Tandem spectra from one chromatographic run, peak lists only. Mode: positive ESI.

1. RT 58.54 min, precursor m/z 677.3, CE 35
strong (>30%): 659.3 581.0 369.4 393.2 563.2 555.6 435.0
medium (5-30%): 599.3 411.5 641.1 623.0 413.2 509.1 537.6

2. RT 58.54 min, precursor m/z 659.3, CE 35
strong (>30%): 412.2 394.4 600.2 556.3 555.5 581.2 642.2 582.2 420.4 599.3 520.4 538.3 624.1 392.4

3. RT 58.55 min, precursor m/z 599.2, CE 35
strong (>30%): 581.2 537.3 555.3 437.3 393.3 409.3 455.3
medium (5-30%): 539.1 563.3 419.4 395.3 553.1 497.4 507.3

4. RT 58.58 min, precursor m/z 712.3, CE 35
strong (>30%): 659.3 599.2 581.3 641.2
medium (5-30%): 617.1 455.1 658.7 677.4 437.3 411.2 409.3 535.2 393.2 533.1

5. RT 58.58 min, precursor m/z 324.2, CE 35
strong (>30%): 268.1
weak (<5%): 212.0

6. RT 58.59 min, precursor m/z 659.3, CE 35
strong (>30%): 556.2 642.1 393.3 600.4 582.4 394.4 412.3 456.2 411.3 420.3 614.2 455.2 555.1
medium (5-30%): 419.3

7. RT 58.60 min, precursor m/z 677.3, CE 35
strong (>30%): 659.2 617.3 599.1
medium (5-30%): 631.5 369.3 411.5 641.5 581.1 393.3 555.2 419.2 437.3 477.4 231.2

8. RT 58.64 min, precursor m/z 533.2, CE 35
strong (>30%): 515.2 369.3 411.2
medium (5-30%): 429.2 455.3 437.3 393.3 341.3 471.2 395.2 161.0 413.2 473.4 419.3

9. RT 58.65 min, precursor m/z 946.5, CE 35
strong (>30%): 918.7 928.5 919.6 916.5
medium (5-30%): 929.6 917.9 900.5 805.5 888.6
weak (<5%): 901.7 902.7 898.5

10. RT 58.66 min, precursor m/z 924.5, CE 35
strong (>30%): 906.5 664.5
medium (5-30%): 896.4 825.5 694.4 712.4 646.4 512.3 636.5 782.6 565.4 452.3 888.4 807.5

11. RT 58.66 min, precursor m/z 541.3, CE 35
strong (>30%): 235.1 497.2
medium (5-30%): 523.3 505.2 217.1 189.1 479.2 461.1 397.2
weak (<5%): 175.1 161.0 175.8

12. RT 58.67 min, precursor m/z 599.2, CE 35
strong (>30%): 581.2 409.2 437.4 411.3 537.3 555.4 553.3
medium (5-30%): 393.2 419.2 455.3 391.3 395.4 563.3 481.4

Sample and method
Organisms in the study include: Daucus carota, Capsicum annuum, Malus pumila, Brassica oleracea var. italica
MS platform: LTQ-FT (Thermo Fisher Scientific)
Sample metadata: tissue: peeled fruit; isolate: KDRI2022_SE62_KP011; organism: Citrus sinensis
Data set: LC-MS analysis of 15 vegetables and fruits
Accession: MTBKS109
